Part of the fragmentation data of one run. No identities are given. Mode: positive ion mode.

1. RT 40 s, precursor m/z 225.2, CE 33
mz = np.array([73.8, 101.8, 102.9, 123.9, 125.0])
abundance = np.array([28, 1000, 39, 921, 40])

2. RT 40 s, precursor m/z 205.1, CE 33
mz = np.array([169.2, 170.1, 186.2, 186.9, 187.9])
abundance = np.array([83, 383, 152, 1000, 38])

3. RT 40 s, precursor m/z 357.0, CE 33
mz = np.array([169.9, 338.2, 339.2, 340.3])
abundance = np.array([70, 281, 1000, 23])

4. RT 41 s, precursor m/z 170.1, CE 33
mz = np.array([56.0, 73.9, 77.9, 78.9, 88.0, 88.9, 101.9, 123.1, 124.0, 125.0, 133.0, 134.0, 141.2, 142.1, 151.0, 151.9, 153.0, 154.1, 156.1, 170.1])
abundance = np.array([30, 238, 743, 31, 21, 46, 66, 71, 29, 28, 41, 67, 236, 34, 272, 1000, 72, 20, 34, 22])

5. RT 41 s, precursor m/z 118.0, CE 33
mz = np.array([100.0, 117.9])
abundance = np.array([6, 1000])

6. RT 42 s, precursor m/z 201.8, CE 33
mz = np.array([102.9, 111.0, 112.7, 117.1, 129.1, 129.9, 141.3, 145.1, 154.7, 156.1, 157.1, 159.1, 160.2, 166.0, 169.0, 173.1, 174.2, 175.1, 181.2, 183.1, 184.1, 185.0])
abundance = np.array([39, 41, 63, 51, 75, 65, 36, 37, 110, 101, 68, 38, 31, 61, 190, 159, 66, 40, 44, 1000, 382, 138])

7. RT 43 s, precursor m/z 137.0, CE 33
mz = np.array([90.9, 92.9, 108.2, 109.0, 118.9, 137.0])
abundance = np.array([359, 20, 40, 133, 1000, 47])

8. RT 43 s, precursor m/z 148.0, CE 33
mz = np.array([102.0, 129.1, 130.0])
abundance = np.array([167, 40, 1000])

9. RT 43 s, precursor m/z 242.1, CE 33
mz = np.array([79.8])
abundance = np.array([1000])

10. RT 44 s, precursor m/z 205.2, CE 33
mz = np.array([169.3, 170.0, 186.0, 187.1, 188.1])
abundance = np.array([80, 338, 133, 1000, 49])

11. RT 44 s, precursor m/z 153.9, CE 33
mz = np.array([107.0, 125.0, 135.0, 136.0, 136.9])
abundance = np.array([22, 22, 62, 109, 1000])

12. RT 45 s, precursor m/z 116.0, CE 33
mz = np.array([69.8, 115.8])
abundance = np.array([371, 1000])

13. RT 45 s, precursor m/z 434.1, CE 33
mz = np.array([255.0, 416.0, 416.9])
abundance = np.array([517, 68, 1000])

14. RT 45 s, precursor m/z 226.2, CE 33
mz = np.array([102.9, 123.9, 125.0])
abundance = np.array([192, 1000, 61])

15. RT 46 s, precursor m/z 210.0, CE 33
mz = np.array([193.0])
abundance = np.array([1000])

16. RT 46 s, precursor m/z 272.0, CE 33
mz = np.array([254.9])
abundance = np.array([1000])

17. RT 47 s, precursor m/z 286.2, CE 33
mz = np.array([123.9, 251.1, 269.0])
abundance = np.array([1000, 80, 47])

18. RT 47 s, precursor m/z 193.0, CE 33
mz = np.array([129.0, 139.0, 147.0, 157.0, 164.9, 174.2, 175.0])
abundance = np.array([38, 37, 1000, 809, 84, 33, 181])

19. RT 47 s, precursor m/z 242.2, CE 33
mz = np.array([189.1, 206.8, 224.0, 224.9])
abundance = np.array([188, 206, 1000, 302])

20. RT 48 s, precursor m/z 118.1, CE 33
mz = np.array([100.0, 100.9, 117.9])
abundance = np.array([177, 1000, 699])

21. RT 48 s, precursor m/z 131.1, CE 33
mz = np.array([113.9, 130.9])
abundance = np.array([1000, 182])

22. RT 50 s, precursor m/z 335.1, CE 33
mz = np.array([122.9])
abundance = np.array([1000])

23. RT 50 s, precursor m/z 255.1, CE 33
mz = np.array([122.9])
abundance = np.array([1000])

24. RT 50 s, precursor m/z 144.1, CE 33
mz = np.array([83.9, 84.9, 124.9, 144.1])
abundance = np.array([1000, 43, 25, 340])

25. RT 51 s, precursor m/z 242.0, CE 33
mz = np.array([188.9, 206.8, 223.9, 224.9])
abundance = np.array([143, 148, 1000, 238])

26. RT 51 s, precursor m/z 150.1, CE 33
mz = np.array([103.0, 121.1, 122.1, 123.1, 131.0, 131.9, 133.0, 150.0])
abundance = np.array([8, 7, 13, 53, 18, 38, 22, 1000])

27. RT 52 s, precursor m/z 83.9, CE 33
mz = np.array([83.9])
abundance = np.array([1000])

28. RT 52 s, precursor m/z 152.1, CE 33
mz = np.array([123.0, 124.0, 134.9])
abundance = np.array([139, 28, 1000])

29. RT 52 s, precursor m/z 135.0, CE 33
mz = np.array([88.4, 89.1, 106.8, 115.9, 116.9, 135.0])
abundance = np.array([284, 1000, 478, 86, 157, 381])

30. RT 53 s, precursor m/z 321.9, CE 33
mz = np.array([278.0])
abundance = np.array([1000])

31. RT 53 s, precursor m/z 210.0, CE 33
mz = np.array([175.0, 192.9])
abundance = np.array([45, 1000])

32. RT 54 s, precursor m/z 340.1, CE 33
mz = np.array([157.0, 171.0, 174.9, 189.1, 287.1, 304.1, 305.0, 322.1, 322.9])
abundance = np.array([88, 71, 713, 302, 167, 46, 160, 1000, 24])

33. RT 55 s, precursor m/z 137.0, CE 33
mz = np.array([136.0, 137.1])
abundance = np.array([1000, 92])

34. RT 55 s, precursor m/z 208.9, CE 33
mz = np.array([134.1, 135.0, 136.0, 163.0, 189.9, 191.0, 192.0, 199.1])
abundance = np.array([106, 39, 1000, 24, 57, 125, 124, 37])

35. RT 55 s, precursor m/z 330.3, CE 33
mz = np.array([136.1, 163.0, 198.2, 217.0, 241.2, 259.1, 277.2, 295.0, 312.1, 312.9])
abundance = np.array([28, 27, 24, 22, 28, 241, 43, 1000, 28, 104])

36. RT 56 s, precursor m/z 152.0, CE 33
mz = np.array([88.9, 109.0, 109.9, 123.1, 124.1, 133.0, 134.2, 134.9, 135.9, 152.0])
abundance = np.array([7, 13, 39, 73, 12, 12, 19, 264, 19, 1000])

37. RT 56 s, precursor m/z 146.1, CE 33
mz = np.array([85.8, 87.0, 98.9, 126.9, 127.9, 128.9, 146.1])
abundance = np.array([1000, 35, 26, 120, 244, 58, 370])

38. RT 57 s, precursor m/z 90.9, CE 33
mz = np.array([62.0, 72.8, 74.0, 90.9])
abundance = np.array([53, 74, 33, 1000])

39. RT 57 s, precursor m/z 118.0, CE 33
mz = np.array([71.9, 118.0])
abundance = np.array([1000, 306])

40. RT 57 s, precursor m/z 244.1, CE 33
mz = np.array([83.8, 111.9])
abundance = np.array([37, 1000])

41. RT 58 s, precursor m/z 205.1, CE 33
mz = np.array([149.0, 169.0, 170.0, 186.1, 187.1, 188.2])
abundance = np.array([42, 74, 285, 416, 1000, 53])

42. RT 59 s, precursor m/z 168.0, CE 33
mz = np.array([120.9, 121.9, 123.1, 134.9, 139.1, 140.0, 148.9, 149.9, 150.9])
abundance = np.array([210, 259, 43, 26, 68, 99, 162, 296, 1000])

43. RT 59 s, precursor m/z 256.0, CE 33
mz = np.array([123.9])
abundance = np.array([1000])

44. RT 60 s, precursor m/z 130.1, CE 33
mz = np.array([66.9, 82.9, 84.1, 84.9, 86.0, 101.0, 111.0, 112.0, 113.1, 130.0])
abundance = np.array([5, 5, 14, 119, 7, 5, 23, 106, 6, 1000])

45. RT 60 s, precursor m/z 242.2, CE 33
mz = np.array([223.3, 225.0])
abundance = np.array([20, 1000])

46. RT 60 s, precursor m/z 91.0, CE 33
mz = np.array([61.1, 61.9, 72.9, 74.0, 90.9])
abundance = np.array([24, 15, 184, 22, 1000])

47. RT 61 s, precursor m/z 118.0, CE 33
mz = np.array([71.9, 75.9, 84.9, 98.8, 100.0, 100.9, 118.1])
abundance = np.array([712, 30, 15, 32, 61, 21, 1000])

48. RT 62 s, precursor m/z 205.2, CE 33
mz = np.array([145.0, 148.9, 169.1, 170.0, 186.0, 187.1, 187.9])
abundance = np.array([36, 53, 84, 283, 347, 1000, 76])

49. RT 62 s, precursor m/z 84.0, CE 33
mz = np.array([82.9, 83.8])
abundance = np.array([25, 1000])

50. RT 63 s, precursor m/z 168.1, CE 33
mz = np.array([149.9])
abundance = np.array([1000])

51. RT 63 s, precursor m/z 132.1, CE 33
mz = np.array([68.9, 86.9, 113.0, 113.9, 114.9, 132.1])
abundance = np.array([39, 55, 11, 41, 6, 1000])

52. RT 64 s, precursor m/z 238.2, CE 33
mz = np.array([104.0, 112.9, 167.1, 185.0, 201.3, 202.8, 219.1, 220.2, 221.0])
abundance = np.array([26, 312, 83, 141, 30, 1000, 40, 168, 645])

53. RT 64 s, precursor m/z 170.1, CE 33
mz = np.array([123.9, 151.1, 153.0])
abundance = np.array([1000, 42, 333])

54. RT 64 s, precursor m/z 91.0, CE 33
mz = np.array([73.0, 74.0, 91.0])
abundance = np.array([98, 37, 1000])

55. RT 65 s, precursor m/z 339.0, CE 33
mz = np.array([124.1, 153.0, 169.9])
abundance = np.array([70, 52, 1000])

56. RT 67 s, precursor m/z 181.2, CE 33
mz = np.array([117.0, 133.0, 134.0, 135.1, 136.0, 149.0, 150.1, 161.1, 162.1, 163.0, 164.1])
abundance = np.array([28, 704, 1000, 350, 37, 25, 44, 23, 69, 229, 46])

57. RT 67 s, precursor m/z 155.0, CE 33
mz = np.array([106.9, 107.9, 109.0, 136.1, 137.0, 137.9])
abundance = np.array([87, 291, 224, 73, 1000, 803])

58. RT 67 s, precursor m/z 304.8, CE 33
mz = np.array([135.9, 153.0])
abundance = np.array([69, 1000])

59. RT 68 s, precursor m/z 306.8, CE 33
mz = np.array([137.0, 152.9, 153.9, 155.0, 227.1, 262.2, 263.2, 288.2, 289.1, 290.3])
abundance = np.array([31, 934, 1000, 23, 48, 21, 21, 28, 146, 24])

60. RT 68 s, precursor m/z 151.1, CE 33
mz = np.array([103.9, 104.9, 132.8, 133.9])
abundance = np.array([332, 20, 1000, 72])

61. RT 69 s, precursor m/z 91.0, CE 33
mz = np.array([71.9, 72.9, 74.0, 90.9])
abundance = np.array([7, 45, 9, 1000])

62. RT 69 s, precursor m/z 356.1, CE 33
mz = np.array([177.0, 338.1, 338.9])
abundance = np.array([983, 190, 1000])

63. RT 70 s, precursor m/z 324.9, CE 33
mz = np.array([96.9, 162.9, 192.0, 212.8, 232.4, 251.3, 272.5, 277.9, 279.2, 280.2, 287.4, 288.3, 289.5, 293.2, 296.2, 297.0, 305.8, 307.1, 308.3, 324.9])
abundance = np.array([55, 1000, 25, 22, 36, 25, 28, 73, 40, 30, 28, 26, 48, 30, 65, 27, 67, 247, 43, 23])

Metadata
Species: Nicotiana tabacum
Material: leaf
Strain: White Burley
Method: LC-MS positive ion mode, Thermo LTQ
Title: M-CMV infected Nicotiana tabacum
